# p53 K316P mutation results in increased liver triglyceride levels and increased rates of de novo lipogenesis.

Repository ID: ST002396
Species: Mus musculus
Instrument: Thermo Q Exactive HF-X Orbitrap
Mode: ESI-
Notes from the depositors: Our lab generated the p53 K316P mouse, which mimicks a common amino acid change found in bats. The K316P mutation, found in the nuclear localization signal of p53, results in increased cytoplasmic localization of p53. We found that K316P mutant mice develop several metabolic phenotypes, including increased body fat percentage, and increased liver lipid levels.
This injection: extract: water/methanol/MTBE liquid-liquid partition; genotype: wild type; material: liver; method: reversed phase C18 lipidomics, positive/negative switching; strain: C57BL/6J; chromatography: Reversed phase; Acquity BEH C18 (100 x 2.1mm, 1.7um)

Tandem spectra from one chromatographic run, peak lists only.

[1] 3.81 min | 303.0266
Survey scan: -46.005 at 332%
257.0210 <10000>, 214.8658 <5366>, 214.8922 <4553>, 216.9896 <3027>, 282.9795 <1970>, 60.9646 <1942>, 170.1154 <1161>, 263.2775 <1153>, 60.9615 <1140>, 79.9560 <1077>

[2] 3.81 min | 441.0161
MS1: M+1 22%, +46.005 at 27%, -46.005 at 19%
441.0171 <10000>, 215.6669 <4233>, 96.9592 <1095>, 60.8138 <1027>, 57.5519 <760>, 397.5732 <729>, 79.2357 <652>, 229.4756 <649>, 66.7066 <641>, 107.3205 <603>

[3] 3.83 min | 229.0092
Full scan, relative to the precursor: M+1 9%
229.0092 <10000>

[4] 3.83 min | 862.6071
213.0144 <10000>, 60.9851 <7823>, 703.2082 <5486>, 586.1907 <5387>, 118.0842 <5241>, 137.8794 <4896>, 393.7360 <4873>, 202.8105 <4788>, 371.8255 <4533>

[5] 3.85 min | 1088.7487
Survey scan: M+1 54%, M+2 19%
1088.7385 <10000>, 197.1294 <6177>, 893.6205 <4592>, 143.1181 <3730>, 256.2027 <2766>, 155.0822 <2698>, 737.5320 <2343>, 1072.3767 <2010>, 496.1250 <1986>, 868.1922 <1963>

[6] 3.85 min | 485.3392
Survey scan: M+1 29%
288.2930 <10000>, 196.0380 <920>, 78.9582 <564>, 96.9591 <352>, 302.1840 <326>, 60.9885 <300>, 329.0499 <294>, 60.9919 <286>, 208.2179 <275>, 254.1967 <264>

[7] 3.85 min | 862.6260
213.0142 <10000>, 60.9902 <8477>, 60.9871 <7456>, 64.9461 <5254>, 364.1761 <4982>, 134.8572 <4967>, 449.0887 <4906>

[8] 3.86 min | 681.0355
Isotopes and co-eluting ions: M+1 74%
681.0411 <10000>, 60.9847 <8188>, 85.1852 <4316>, 50.1341 <3979>, 64.6270 <3975>, 60.9291 <3945>, 92.1601 <3923>, 53.6195 <3889>, 55.5790 <3835>

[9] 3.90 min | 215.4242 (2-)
194.9873 <10000>, 125.8722 <6050>, 166.9915 <4397>, 218.9348 <3430>, 128.9945 <3394>, 122.8933 <3289>, 186.8972 <2695>, 175.0001 <1799>, 116.9948 <1760>, 186.9991 <1674>

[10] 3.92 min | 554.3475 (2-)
269.2486 <10000>, 215.3393 <8428>, 302.1916 <3752>, 215.3138 <3384>, 60.8637 <3179>, 580.9889 <2113>, 72.3372 <1907>, 138.3402 <1885>, 60.8608 <1842>, 110.2650 <1781>

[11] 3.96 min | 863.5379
213.0146 <10000>, 60.9882 <8276>, 724.1547 <4947>, 353.0917 <4552>, 91.8808 <4338>, 111.0592 <4170>, 122.8918 <3907>, 60.9841 <3861>, 90.0116 <3847>

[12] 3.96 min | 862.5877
215.0910 <10000>, 60.9062 <2812>, 213.0140 <2507>, 268.9802 <1655>, 651.9990 <1373>, 533.4306 <1242>, 84.9253 <1203>, 67.0271 <1183>

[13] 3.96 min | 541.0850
497.0968 <10000>, 213.0143 <8975>, 302.2288 <2001>, 255.2314 <1810>, 461.4032 <1400>, 261.1427 <1340>, 142.0021 <1299>, 168.0717 <1193>

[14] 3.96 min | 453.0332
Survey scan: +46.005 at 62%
453.0345 <10000>, 213.0144 <5283>, 143.0103 <2391>, 255.2339 <1589>, 332.3092 <1296>, 202.9634 <1057>, 72.9822 <978>, 52.9376 <961>, 140.0070 <955>

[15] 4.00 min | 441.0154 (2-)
441.0168 <10000>, 215.6629 <3472>, 60.8136 <1016>, 62.1726 <738>, 96.9589 <662>, 113.1269 <605>, 272.0219 <587>, 208.2744 <583>, 55.9327 <557>, 118.8750 <553>

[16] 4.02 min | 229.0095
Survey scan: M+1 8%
229.0094 <10000>

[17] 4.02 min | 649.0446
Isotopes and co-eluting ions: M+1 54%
649.0443 <10000>, 60.9867 <2491>, 435.0219 <2063>, 335.2220 <1334>, 348.7041 <1209>, 348.9489 <1158>, 220.1922 <1080>

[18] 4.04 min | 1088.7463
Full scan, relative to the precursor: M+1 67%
1088.7440 <10000>, 197.1297 <5938>, 893.6234 <5483>, 155.0821 <4856>, 302.1937 <3630>, 508.3501 <3184>, 186.1237 <2791>, 143.1188 <2610>, 256.2047 <2211>, 131.1569 <2097>

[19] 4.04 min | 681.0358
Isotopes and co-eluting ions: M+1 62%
217.1500 <10000>, 681.0343 <7681>, 217.9933 <3245>, 369.4356 <3149>, 272.7802 <3127>, 518.2445 <2788>, 240.0507 <2742>, 526.8608 <2664>

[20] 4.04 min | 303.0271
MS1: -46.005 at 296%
257.0219 <10000>, 282.9825 <3650>, 217.1568 <2886>, 216.9893 <2292>, 262.9939 <1635>, 117.0698 <1351>, 254.9887 <1322>, 145.0656 <1240>, 79.9560 <996>

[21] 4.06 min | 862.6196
60.9902 <10000>, 213.0140 <6357>, 259.0658 <4744>

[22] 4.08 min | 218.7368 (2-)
198.9990 <10000>, 178.9925 <7408>, 198.9814 <7243>, 60.6959 <4345>, 170.9871 <4231>, 190.9924 <3994>, 132.9893 <3715>, 89.0233 <2879>, 58.9473 <2781>, 59.4703 <2527>

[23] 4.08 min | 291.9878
291.9875 <10000>, 228.0250 <9995>, 217.3228 <1498>, 217.3000 <587>, 60.6955 <531>, 62.8444 <367>, 162.9589 <362>, 68.7730 <357>

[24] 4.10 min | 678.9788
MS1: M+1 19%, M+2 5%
215.0362 <10000>, 166.9914 <7544>, 60.9179 <2781>, 291.1576 <1293>, 161.1888 <1189>, 195.1743 <1180>

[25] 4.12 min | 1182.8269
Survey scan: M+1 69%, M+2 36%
296.7087 <10000>, 1096.5748 <9712>, 201.4217 <9316>, 83.2500 <8364>, 328.1682 <8052>

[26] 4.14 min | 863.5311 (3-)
215.6012 <10000>, 435.0244 <8030>, 215.5756 <7934>

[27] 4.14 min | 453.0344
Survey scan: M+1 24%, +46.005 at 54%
453.0354 <10000>, 213.0151 <4580>, 143.0107 <1704>, 72.0350 <1022>, 53.9792 <915>, 107.8671 <885>

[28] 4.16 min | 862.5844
217.0260 <10000>, 729.1845 <4739>, 213.0147 <4073>, 81.8901 <3656>, 172.9454 <3371>

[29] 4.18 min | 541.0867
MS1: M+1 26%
497.0959 <10000>, 215.0940 <7378>, 213.0141 <6729>, 215.0675 <5342>, 60.9040 <2888>, 302.2358 <2493>, 70.8962 <1414>, 171.0562 <1348>

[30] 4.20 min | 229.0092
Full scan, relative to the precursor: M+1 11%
229.0094 <10000>

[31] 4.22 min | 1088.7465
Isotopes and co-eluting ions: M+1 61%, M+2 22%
197.1289 <10000>, 155.0809 <5781>, 508.3527 <5405>, 256.2000 <4214>, 708.6522 <3853>, 892.9573 <3833>, 330.2993 <3826>, 143.1177 <3816>, 878.0101 <3625>, 227.0197 <3516>

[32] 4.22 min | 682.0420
453.0325 <10000>, 682.0446 <7876>, 213.0153 <5142>, 97.0517 <4624>, 638.7887 <4426>, 590.7104 <4124>, 186.7854 <3809>

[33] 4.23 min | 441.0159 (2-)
441.0169 <10000>, 216.8113 <1719>, 96.9592 <1115>, 60.7245 <801>, 280.5243 <708>, 182.4830 <640>, 56.2366 <612>, 383.1797 <594>, 103.8974 <583>, 52.4953 <559>

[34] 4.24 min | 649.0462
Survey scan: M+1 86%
649.0478 <10000>, 217.1610 <5137>, 435.0197 <2308>, 198.7684 <1444>, 127.8456 <1302>, 459.8143 <1194>, 383.7048 <1169>

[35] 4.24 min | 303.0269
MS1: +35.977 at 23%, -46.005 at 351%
257.0210 <10000>, 282.9825 <4109>, 216.9893 <3057>, 271.1555 <1475>, 298.7280 <1409>, 151.8735 <1281>, 137.9878 <1152>, 63.0294 <1143>

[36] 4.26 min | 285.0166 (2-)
257.0213 <10000>, 214.9927 <4009>, 264.9901 <3015>, 214.9666 <2466>, 244.9842 <2118>, 216.9892 <1920>, 256.9930 <1361>, 60.9313 <1256>, 178.9921 <1083>, 302.2379 <992>

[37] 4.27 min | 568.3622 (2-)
214.9720 <10000>, 283.2645 <7954>, 60.9289 <2390>, 302.2356 <1985>, 261.2405 <1461>, 55.8327 <1262>, 90.3367 <1174>, 99.9149 <1138>, 71.4003 <1075>, 56.4828 <1033>

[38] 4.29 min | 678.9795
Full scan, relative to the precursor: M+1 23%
166.9924 <10000>, 60.9888 <2983>, 619.0341 <2031>, 60.9857 <2023>, 164.9467 <1973>, 197.8430 <1589>, 247.1328 <1522>, 206.2591 <1484>

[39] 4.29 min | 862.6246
60.9865 <10000>, 213.0140 <9645>, 703.1440 <5539>

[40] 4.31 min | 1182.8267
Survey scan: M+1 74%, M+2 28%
302.1867 <10000>, 88.0143 <5742>, 218.2325 <5664>

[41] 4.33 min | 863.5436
213.0146 <10000>, 73.9539 <4816>, 565.0521 <4620>

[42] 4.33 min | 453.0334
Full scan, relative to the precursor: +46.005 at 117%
453.0373 <10000>, 213.0141 <5264>, 126.8803 <2820>, 60.9889 <2556>, 143.0108 <2437>, 239.0114 <1359>, 125.8723 <1354>, 89.8842 <1026>, 117.8985 <986>

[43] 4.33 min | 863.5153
213.0140 <10000>, 435.0238 <2752>, 367.0150 <1708>, 347.0111 <1236>, 193.0079 <1217>, 387.0250 <800>, 580.0507 <657>, 214.0174 <615>, 257.0055 <499>, 327.0031 <450>

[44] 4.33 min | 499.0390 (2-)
453.0294 <10000>, 218.8379 <3665>, 95.1251 <2791>, 87.2126 <2507>, 66.2020 <2440>, 213.1391 <2336>, 348.6555 <2336>, 303.3588 <2301>, 146.8724 <2192>, 158.7516 <2150>

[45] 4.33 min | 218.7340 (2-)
198.9821 <10000>, 178.9922 <9956>, 170.9862 <7464>, 198.9996 <7184>, 132.9900 <3931>, 170.1854 <3850>, 60.6387 <3763>, 60.6417 <3162>, 69.5125 <2843>, 92.6602 <2771>

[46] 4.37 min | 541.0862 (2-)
215.0756 <10000>, 213.0134 <7358>, 497.0971 <7021>, 195.0228 <2274>, 60.9040 <1952>, 127.5602 <1372>, 156.2135 <1321>, 104.2471 <1278>, 55.5541 <1261>

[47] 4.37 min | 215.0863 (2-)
122.8934 <10000>, 186.8967 <9964>, 194.9867 <9203>, 166.9919 <7585>, 125.8720 <5804>, 218.9477 <5439>, 60.6368 <2722>, 128.9954 <2699>, 195.0057 <2643>, 116.9949 <2533>

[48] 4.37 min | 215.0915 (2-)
194.9873 <10000>, 122.8930 <9477>, 186.8969 <5941>, 125.8722 <5356>, 166.9919 <5327>, 218.9221 <3713>, 218.9427 <3553>, 60.6367 <3232>, 128.9949 <2642>, 195.0038 <2093>

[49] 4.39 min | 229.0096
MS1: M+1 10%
229.0095 <10000>

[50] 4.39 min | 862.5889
214.9401 <10000>, 60.9426 <2128>, 213.0143 <2090>, 307.0549 <1318>, 647.2220 <1295>, 60.9458 <1265>, 275.0611 <1187>, 108.9034 <1139>, 539.9699 <1130>, 148.8787 <1125>

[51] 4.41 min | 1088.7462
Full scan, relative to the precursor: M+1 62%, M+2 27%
197.1292 <10000>, 302.1913 <9326>, 225.1622 <5269>, 893.6159 <5059>, 256.2044 <4133>, 1088.7405 <4048>, 416.1243 <3806>, 852.1424 <3555>, 257.1639 <3479>, 523.5000 <3452>

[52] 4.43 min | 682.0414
453.0297 <10000>, 682.0413 <9170>, 60.9867 <8857>, 213.0141 <8384>, 636.4436 <5254>, 247.2242 <4995>, 58.0477 <4231>, 250.1635 <4231>, 245.2329 <4065>, 274.7051 <3816>

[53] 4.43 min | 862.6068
217.1663 <10000>, 213.0133 <4411>, 844.9116 <3613>, 389.3329 <3585>, 477.3770 <2998>, 604.0744 <2698>, 125.9023 <2641>

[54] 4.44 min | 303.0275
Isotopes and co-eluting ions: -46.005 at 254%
257.0219 <10000>, 282.9818 <3291>, 216.9885 <3169>, 254.9842 <1864>, 242.9862 <1202>, 68.8862 <1083>

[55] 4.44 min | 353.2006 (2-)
353.2004 <10000>, 96.9588 <3889>, 216.4939 <2017>, 266.9867 <1033>, 60.7423 <612>, 332.9824 <563>, 252.5787 <499>, 69.4191 <468>, 122.9747 <457>, 105.0231 <447>

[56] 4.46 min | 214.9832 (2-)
194.9875 <10000>, 166.9916 <6596>, 186.8974 <5737>, 122.8935 <4933>, 125.8722 <4082>, 128.9949 <3524>, 195.0054 <2518>, 157.8623 <2287>, 60.8162 <1992>, 116.9946 <1844>

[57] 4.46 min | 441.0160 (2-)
441.0169 <10000>, 218.9456 <1810>, 96.9590 <1069>, 57.0159 <737>, 297.5243 <718>, 95.9919 <622>, 262.5944 <606>, 191.4149 <604>, 256.8868 <598>, 52.7893 <590>

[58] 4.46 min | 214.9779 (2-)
194.9869 <10000>, 122.8930 <9170>, 186.8976 <7621>, 166.9913 <6248>, 125.8722 <5799>, 218.9372 <4761>, 128.9944 <2711>, 60.6373 <2491>, 195.0052 <2412>, 157.8614 <2118>

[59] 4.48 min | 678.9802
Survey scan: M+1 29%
166.9924 <10000>, 217.9576 <4915>, 314.9911 <2189>, 174.2110 <1571>, 59.0587 <1539>, 388.2967 <1453>, 325.2475 <1355>, 263.9853 <1316>

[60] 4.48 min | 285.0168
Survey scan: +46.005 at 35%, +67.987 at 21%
257.0217 <10000>, 264.9867 <3960>, 244.9843 <2734>, 216.9884 <1808>, 256.9911 <1282>, 71.0126 <789>, 188.8096 <779>, 197.9230 <690>, 52.9939 <688>

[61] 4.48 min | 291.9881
228.0251 <10000>, 291.9870 <9502>, 230.1892 <384>, 121.8334 <379>

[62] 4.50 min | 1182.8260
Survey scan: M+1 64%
155.0822 <10000>, 1074.9260 <8242>, 707.3017 <7544>, 310.0217 <7393>, 85.0271 <6963>, 260.0585 <6528>

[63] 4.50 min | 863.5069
60.9855 <10000>, 213.0143 <7475>, 302.1863 <6192>, 497.5261 <4973>, 338.3604 <4727>, 732.7084 <4708>, 126.9091 <4491>, 65.9206 <4241>, 274.7690 <4176>, 63.0083 <4096>

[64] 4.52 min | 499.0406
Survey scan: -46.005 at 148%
453.0325 <10000>, 302.2336 <3403>, 268.3235 <2347>, 188.0256 <2212>, 100.8791 <1857>

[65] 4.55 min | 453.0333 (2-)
453.0356 <10000>, 215.5814 <6753>, 213.0142 <5591>, 143.0103 <2754>, 60.8239 <2524>, 248.8259 <1187>, 66.9395 <1044>, 62.7788 <1015>, 123.7681 <990>, 359.7763 <970>

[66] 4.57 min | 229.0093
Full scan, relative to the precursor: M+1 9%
229.0092 <10000>

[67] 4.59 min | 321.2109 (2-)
321.2103 <10000>, 96.9590 <4858>, 216.0519 <638>, 254.9847 <349>, 174.9550 <275>, 300.9903 <257>, 146.9595 <244>, 302.2353 <236>, 60.7802 <156>, 313.3311 <131>

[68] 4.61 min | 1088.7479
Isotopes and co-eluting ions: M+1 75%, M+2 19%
1088.7512 <10000>, 197.1285 <7119>, 893.6162 <6167>, 217.1665 <3545>, 155.0812 <2883>, 186.1248 <2822>, 932.6513 <2634>, 143.1181 <2573>, 666.0135 <2261>, 195.0646 <2200>

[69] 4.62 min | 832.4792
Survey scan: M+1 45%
60.9870 <10000>, 60.9838 <9658>, 293.0865 <8379>, 362.1714 <7114>, 136.9398 <6689>, 496.7164 <6470>

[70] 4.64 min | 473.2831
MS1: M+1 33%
473.2823 <10000>, 215.8041 <2343>, 302.1928 <558>, 60.8017 <467>, 80.1628 <435>, 156.7531 <425>, 67.7613 <398>, 56.2261 <331>, 57.4141 <322>

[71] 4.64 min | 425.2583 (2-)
425.2574 <10000>, 96.9589 <3911>, 218.8356 <878>, 218.8569 <863>, 60.6399 <755>, 394.4562 <584>, 296.1281 <583>, 62.5499 <580>, 182.4488 <550>, 168.1436 <543>

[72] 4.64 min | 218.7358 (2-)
198.9995 <10000>, 178.9918 <9297>, 198.9816 <7471>, 170.9871 <5361>, 132.9901 <4827>, 154.9913 <3013>, 135.8776 <2372>, 125.9712 <2317>, 194.5322 <2268>, 51.3715 <2242>

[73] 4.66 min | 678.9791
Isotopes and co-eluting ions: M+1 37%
166.9917 <10000>, 217.9511 <5366>, 543.9215 <1753>, 170.1584 <1718>, 395.3786 <1489>

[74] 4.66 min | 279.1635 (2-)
279.1630 <10000>, 96.9590 <4902>, 217.4373 <462>, 238.9927 <433>, 258.9978 <278>, 60.6903 <183>, 259.0229 <166>, 79.9562 <142>, 233.3082 <139>, 88.8502 <127>

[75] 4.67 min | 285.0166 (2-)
257.0221 <10000>, 264.9902 <3484>, 217.4389 <3184>, 244.9839 <2839>, 216.9892 <2103>, 60.6887 <1409>, 197.0017 <1324>, 125.5842 <879>, 296.2580 <850>, 56.2896 <799>

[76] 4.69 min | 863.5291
214.7857 <10000>, 213.0143 <2749>, 60.9915 <1766>, 120.9603 <1078>, 141.1394 <1048>, 204.7662 <991>, 70.0245 <961>, 291.1081 <950>

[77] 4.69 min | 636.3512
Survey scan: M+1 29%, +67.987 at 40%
112.9844 <10000>, 60.9877 <7969>, 415.4335 <5884>, 453.6912 <5488>, 60.9908 <5400>, 130.0910 <4731>

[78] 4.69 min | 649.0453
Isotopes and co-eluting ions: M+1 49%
215.0937 <10000>, 649.0469 <8188>, 60.9034 <2605>, 60.9066 <1953>, 342.6657 <1252>, 79.0668 <1180>

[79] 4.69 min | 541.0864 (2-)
497.0956 <10000>, 215.0785 <8271>, 213.0143 <7148>, 302.1909 <2417>, 60.9021 <2216>, 86.2885 <1305>, 200.7850 <1188>, 129.3811 <1175>, 80.7627 <1132>, 138.5694 <1113>

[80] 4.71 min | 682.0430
217.1646 <10000>, 453.0308 <8188>, 682.0413 <4944>, 106.9867 <1965>

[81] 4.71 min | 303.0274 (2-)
59.0128 <10000>, 259.2435 <9253>, 257.0215 <7828>, 79.9566 <4018>, 217.1426 <2939>, 282.9814 <2759>, 205.1958 <2355>, 285.2216 <1862>, 216.9889 <1794>, 231.2117 <1492>

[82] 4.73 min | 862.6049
215.7646 <10000>, 213.0148 <4851>, 215.7893 <4651>, 215.9875 <2601>, 708.6803 <2524>, 313.8689 <2305>, 764.0889 <2253>, 541.5624 <2212>, 258.8168 <2047>

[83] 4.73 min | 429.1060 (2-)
429.1040 <10000>, 126.8799 <9131>, 215.7639 <8110>, 125.8722 <7021>, 60.8030 <2854>, 64.7486 <1447>, 336.4616 <1428>, 314.1803 <1349>, 373.9641 <1322>, 271.8959 <1290>

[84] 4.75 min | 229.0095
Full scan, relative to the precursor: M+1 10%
229.0094 <10000>

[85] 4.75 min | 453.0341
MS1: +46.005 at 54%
453.0364 <10000>, 281.2488 <7568>, 213.0145 <4963>, 143.0107 <1555>, 392.9783 <1530>, 96.9587 <1318>, 250.2116 <1060>, 77.8791 <1058>, 272.1086 <1046>, 62.9370 <903>

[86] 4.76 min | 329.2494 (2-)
329.2488 <10000>, 302.2356 <2400>, 60.9911 <1886>, 268.9850 <1748>, 288.9919 <1644>, 285.2589 <1610>, 308.9955 <1203>, 59.0128 <1057>, 240.9888 <1001>, 57.9488 <963>

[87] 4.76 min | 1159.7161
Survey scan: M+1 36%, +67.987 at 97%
302.2333 <10000>, 343.0189 <5273>, 138.1581 <4790>, 83.0488 <4756>, 697.3681 <4521>, 258.9771 <4331>, 474.2655 <4299>, 228.1358 <4277>, 109.0957 <4241>, 89.0006 <4180>

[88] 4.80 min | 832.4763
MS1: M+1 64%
362.1733 <10000>, 302.1909 <5093>, 326.1449 <4390>, 171.8731 <3665>, 142.0261 <3635>, 110.9411 <3533>, 168.1967 <3464>, 803.0579 <3345>, 71.8913 <2773>

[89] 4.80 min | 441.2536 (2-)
441.2539 <10000>, 96.9591 <4980>, 215.6613 <1930>, 60.8135 <883>, 122.9754 <613>, 302.2313 <556>, 59.7207 <421>, 64.7140 <409>, 389.1938 <408>, 114.6477 <396>

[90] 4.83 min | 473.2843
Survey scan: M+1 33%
473.2836 <10000>, 214.8828 <2367>, 214.9096 <1993>, 60.9584 <1100>, 96.9762 <439>

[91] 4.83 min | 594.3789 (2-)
309.2813 <10000>, 215.8172 <8496>, 215.7921 <5161>, 60.8015 <2976>, 60.8045 <2727>, 141.6245 <2627>, 298.4265 <2471>, 385.2738 <2444>, 57.0929 <2399>, 87.2497 <2252>

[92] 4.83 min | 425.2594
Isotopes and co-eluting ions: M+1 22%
425.2587 <10000>, 215.7948 <4646>, 96.9590 <3843>, 237.8553 <833>, 404.9875 <785>, 258.9320 <733>, 217.9223 <721>, 344.9999 <705>, 384.9917 <704>, 119.8479 <682>

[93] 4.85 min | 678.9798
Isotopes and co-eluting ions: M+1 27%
166.9921 <10000>, 217.9574 <6069>, 156.8930 <1752>, 71.0588 <1595>, 95.0200 <1571>

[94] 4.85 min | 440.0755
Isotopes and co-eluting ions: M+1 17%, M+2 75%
160.8414 <10000>, 215.4156 <7314>, 440.0767 <2625>, 60.8490 <2380>, 79.6698 <1049>, 89.2750 <1013>, 76.8383 <1005>, 323.4276 <965>, 52.9257 <950>, 51.6871 <869>

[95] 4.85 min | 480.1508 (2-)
283.2643 <10000>, 196.0375 <1036>, 78.9579 <481>, 407.1220 <464>, 215.8391 <354>, 140.0110 <335>, 214.0483 <265>

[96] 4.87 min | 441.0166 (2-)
441.0174 <10000>, 96.9591 <2893>, 215.6645 <1571>, 160.8414 <925>, 215.7014 <808>, 302.2415 <750>, 322.5279 <669>, 60.9935 <612>, 243.2484 <612>, 60.9965 <603>

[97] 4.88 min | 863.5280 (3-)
435.0226 <10000>

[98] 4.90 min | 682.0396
453.0326 <10000>, 682.0449 <7212>, 60.9864 <6831>, 213.0143 <5776>, 134.8187 <3552>, 635.0605 <3542>, 134.8312 <3445>, 229.0086 <3386>, 146.0498 <3345>, 126.0194 <3303>

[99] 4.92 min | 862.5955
60.9854 <10000>, 213.0154 <6012>, 167.0365 <4438>, 411.4055 <3761>, 251.2168 <3703>

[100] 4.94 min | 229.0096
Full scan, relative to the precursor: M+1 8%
229.0094 <10000>

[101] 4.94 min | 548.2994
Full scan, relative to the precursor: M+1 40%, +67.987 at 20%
283.2649 <10000>, 215.0614 <8374>, 215.0360 <2334>, 60.9097 <2246>, 196.0370 <2175>, 480.3120 <1614>, 244.8963 <1139>, 75.9325 <1136>, 152.1256 <1089>, 304.2450 <1088>

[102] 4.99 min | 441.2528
96.9591 <10000>, 162.8384 <2769>, 160.8420 <2233>, 302.2379 <1856>, 60.9873 <1663>, 174.7887 <1331>

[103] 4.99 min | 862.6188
213.0142 <10000>, 633.2870 <6054>

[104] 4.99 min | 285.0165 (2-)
257.0211 <10000>, 264.9895 <3206>, 217.4283 <2357>, 216.9885 <2191>, 244.9828 <1733>, 60.6888 <1436>, 256.9913 <1198>, 178.9918 <1083>, 131.8812 <862>, 59.3329 <823>

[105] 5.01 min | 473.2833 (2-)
473.2827 <10000>, 215.6001 <3918>, 60.8245 <1097>, 205.1595 <899>, 302.2321 <895>, 424.0982 <856>, 60.8277 <828>, 179.7494 <798>, 133.1365 <723>, 102.1204 <710>

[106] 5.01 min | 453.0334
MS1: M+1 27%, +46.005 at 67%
453.0355 <10000>, 213.0136 <4233>, 143.0101 <3347>, 217.1539 <2291>, 281.2480 <1783>, 268.7563 <1060>, 393.3954 <1057>, 261.0519 <1033>, 317.3610 <984>, 135.8536 <906>

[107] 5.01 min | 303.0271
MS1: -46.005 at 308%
257.0220 <10000>, 217.1464 <3674>, 79.9561 <2690>, 282.9781 <2520>, 216.9878 <2427>, 262.9904 <1947>, 254.9858 <1531>, 72.0395 <1058>, 160.1835 <1039>, 59.0126 <997>

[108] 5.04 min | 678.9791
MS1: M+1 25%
166.9919 <10000>, 217.9243 <4937>, 217.9022 <2354>, 314.9857 <2045>, 593.4985 <1965>, 440.2649 <1957>, 110.0409 <1698>

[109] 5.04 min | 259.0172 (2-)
259.0174 <10000>, 213.0140 <2720>, 143.0104 <956>, 239.0144 <584>, 163.0172 <318>, 192.9890 <240>, 211.0160 <233>, 217.9476 <195>, 218.9878 <178>, 60.6688 <132>

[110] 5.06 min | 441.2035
96.9589 <10000>, 213.8839 <2853>, 95.0405 <2371>, 58.9834 <2267>

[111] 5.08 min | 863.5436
60.9892 <10000>, 213.0144 <9978>, 60.9862 <6592>, 646.5589 <4910>, 60.0297 <4344>, 343.7511 <4240>, 116.1359 <4056>

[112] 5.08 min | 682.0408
453.0337 <10000>, 682.0402 <5850>, 218.8416 <5278>, 213.0135 <4761>, 407.4271 <4204>, 311.3784 <3477>, 319.1339 <3401>, 260.7491 <3374>

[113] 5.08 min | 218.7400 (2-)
198.9809 <10000>, 198.9990 <7640>, 170.9863 <5605>, 178.9918 <5098>, 60.9883 <4866>, 190.9904 <3913>, 132.9896 <3300>, 109.7454 <2432>, 83.9033 <2371>, 53.5160 <2291>

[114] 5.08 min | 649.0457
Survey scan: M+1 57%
649.0431 <10000>, 60.9838 <2720>, 302.2357 <2666>, 395.6708 <1779>, 435.0257 <1664>, 60.9871 <1501>, 226.0462 <1315>, 333.7038 <1311>

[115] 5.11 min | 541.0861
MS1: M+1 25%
497.0942 <10000>, 213.0144 <8979>, 215.0905 <4670>, 60.9877 <2366>, 66.0862 <1512>, 191.1728 <1414>, 91.0749 <1401>

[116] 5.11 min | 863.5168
213.0148 <10000>, 60.9865 <5215>, 60.9834 <4631>, 226.7470 <4111>, 102.8625 <3895>

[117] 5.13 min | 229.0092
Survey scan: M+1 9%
229.0091 <10000>

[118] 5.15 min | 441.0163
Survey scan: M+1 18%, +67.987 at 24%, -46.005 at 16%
441.0162 <10000>, 245.2897 <799>, 81.0866 <746>, 224.7675 <745>
